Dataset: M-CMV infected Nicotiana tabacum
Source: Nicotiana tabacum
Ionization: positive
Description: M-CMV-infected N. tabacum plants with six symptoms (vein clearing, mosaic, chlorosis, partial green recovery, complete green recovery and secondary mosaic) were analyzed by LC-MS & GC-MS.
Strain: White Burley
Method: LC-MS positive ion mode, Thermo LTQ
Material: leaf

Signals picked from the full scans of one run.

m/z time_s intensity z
222.1 77 1.5e5 1
323.9 78 6.0e4 -
179.1 78 5.6e5 1
357.3 78 1.3e5 1
161.1 79 4.4e6 1
332.2 79 2.9e5 1
439.1 79 5.8e4 -
124.1 79 2.9e5 1
256.2 79 5.9e4 1
130.1 80 8.1e4 -
186.1 81 5.2e6 1
138.0 81 9.3e5 1
371.0 81 4.6e5 1
370.2 82 7.2e4 -
182.1 82 3.1e5 1
185.2 82 5.6e4 -
245.0 83 4.3e5 1
190.1 83 6.4e4 1
256.1 85 2.9e5 1
330.2 85 6.2e4 -
168.1 86 9.5e4 -
226.1 87 9.7e4 1
205.1 87 1.5e5 -
286.1 87 6.8e4 1
291.2 87 6.2e4 1
188.1 87 5.7e4 -
132.0 88 1.1e6 1
176.1 88 9.2e4 -
307.1 88 7.6e4 1
123.1 88 6.1e4 -
166.1 89 7.9e4 -
268.2 90 1.0e5 -
208.1 91 7.4e4 1
89.1 91 5.7e4 -
135.0 91 2.4e7 1
413.0 91 1.1e5 1
270.0 91 1.1e5 1
590.2 91 7.2e4 1
157.2 91 6.6e4 -
132.1 92 1.2e6 1
266.0 92 8.6e4 -
348.2 92 2.6e5 1
284.1 93 3.5e5 1
126.0 94 1.2e5 1
168.1 94 7.1e4 -
210.1 94 6.1e4 -
96.0 95 9.4e4 -
169.1 98 2.4e5 1
270.1 101 1.3e5 1
88.0 101 2.6e6 1
161.0 101 6.2e4 -
328.2 102 8.6e4 1
168.1 103 8.8e4 -
358.1 104 5.6e4 1
443.3 105 5.8e4 1
287.2 106 8.1e4 1
282.1 106 2.8e5 1
270.1 106 3.2e5 1
455.4 107 1.6e5 1
96.1 108 1.4e5 -
220.1 109 5.3e5 1
439.1 109 6.6e4 1
95.7 110 7.1e4 -
185.1 111 6.7e4 -
96.1 112 1.5e5 -
174.1 113 5.0e6 1
173.1 113 2.4e6 -
172.1 113 1.6e6 -
347.1 113 2.0e5 1
345.2 113 1.7e5 -
346.2 113 1.6e5 -
344.2 113 7.1e4 -
171.1 114 5.9e5 -
166.1 115 3.6e6 1
188.1 115 5.7e4 -
122.0 118 4.1e6 1
195.0 118 7.6e4 -
243.0 118 6.9e4 -
400.1 118 6.6e4 1
455.4 119 1.4e5 1
184.1 121 6.5e4 -
348.2 122 7.6e4 1
212.0 122 7.0e4 -
316.3 123 1.9e5 1
95.7 123 1.0e5 -
220.2 126 3.5e5 1
242.2 126 6.5e4 1
250.1 127 1.0e5 1
195.9 127 8.7e4 -
448.3 128 2.0e5 1
252.0 129 8.8e4 1
280.1 130 7.5e4 -
319.3 131 1.6e5 1
300.4 132 9.4e4 -
161.0 133 1.9e5 -
210.1 134 8.4e6 1
419.1 134 1.5e6 1
488.1 134 7.3e4 1
232.2 134 7.1e4 1
209.2 135 8.2e5 -
579.3 135 2.9e5 1
418.2 135 2.7e5 -
487.9 135 6.0e4 1
387.1 135 2.1e5 1
392.3 135 1.1e5 1
417.5 135 5.9e4 -
205.1 136 3.5e5 1
316.3 136 3.4e5 1
295.1 138 7.6e4 -
442.1 138 5.8e4 1
256.1 139 9.2e4 1
130.1 139 1.0e6 1
545.2 140 3.4e5 1
300.4 140 1.2e5 -
387.0 141 4.4e5 1
392.2 141 1.2e5 1
231.2 141 8.2e4 -
352.1 141 7.3e4 1
318.1 143 8.8e4 1
138.0 143 3.0e5 1
322.2 143 9.5e4 1
621.0 143 8.5e4 1
300.1 143 7.8e4 -
442.1 144 5.9e4 -
295.2 144 5.8e4 -
190.1 144 8.8e4 -
114.0 152 3.5e5 1
300.2 152 9.8e4 -
197.1 157 7.0e5 -
198.1 157 1.9e5 -
403.9 157 1.1e5 1
195.9 157 1.1e5 -
170.1 158 7.8e5 1
187.1 158 1.7e5 1
359.2 158 1.3e5 -
192.1 158 9.1e4 1
360.1 158 7.4e4 1
291.2 158 5.8e4 -
169.1 159 3.1e6 -
168.1 159 4.1e5 -
191.1 159 3.1e5 -
254.1 159 1.1e5 1
358.4 159 6.8e4 -
369.0 160 2.1e6 1
391.0 160 6.4e5 1
202.0 160 3.9e5 -
623.1 160 1.4e5 1
201.3 160 1.3e5 -
367.5 160 8.9e4 -
185.1 160 9.0e6 1
207.1 160 1.0e6 1
368.2 160 4.9e5 -
390.2 160 1.6e5 -
606.2 160 9.1e4 1
206.2 160 8.9e4 -
184.1 161 5.4e5 -
347.4 161 6.2e4 1
195.9 162 8.8e4 -
95.7 163 1.4e5 -
344.3 164 7.9e4 1
96.2 164 3.8e5 -
398.4 166 1.4e5 -
200.1 166 2.8e7 1
202.1 166 8.3e6 1
398.9 166 6.3e5 1
400.9 166 4.0e5 1
222.1 166 1.7e5 1
406.3 166 1.4e5 1
272.9 166 1.2e5 1
477.9 166 1.1e5 1
331.2 166 8.1e4 1
224.1 166 7.6e4 -
849.7 166 5.7e4 -
583.0 167 1.2e5 1
411.4 170 8.8e4 1
169.1 170 1.3e5 -
95.6 170 8.9e4 -
266.0 170 6.9e4 1
370.1 170 6.0e4 1
312.1 170 6.4e4 -
252.1 171 5.9e4 1
257.2 171 5.8e4 1
288.2 173 1.6e5 1
204.1 174 1.3e5 -
388.3 174 7.9e4 1
700.2 175 1.4e5 1
312.2 175 9.6e4 -
705.5 175 6.2e4 1
365.2 177 8.6e4 1
377.3 178 2.3e5 1
244.1 179 7.1e6 1
246.0 179 6.8e6 1
488.8 179 2.8e5 1
406.3 179 1.7e5 1
486.8 179 1.2e5 1
266.1 179 7.7e4 1
268.1 179 7.3e4 1
521.8 179 5.9e4 -
374.3 179 2.5e5 1
627.0 179 7.2e4 -
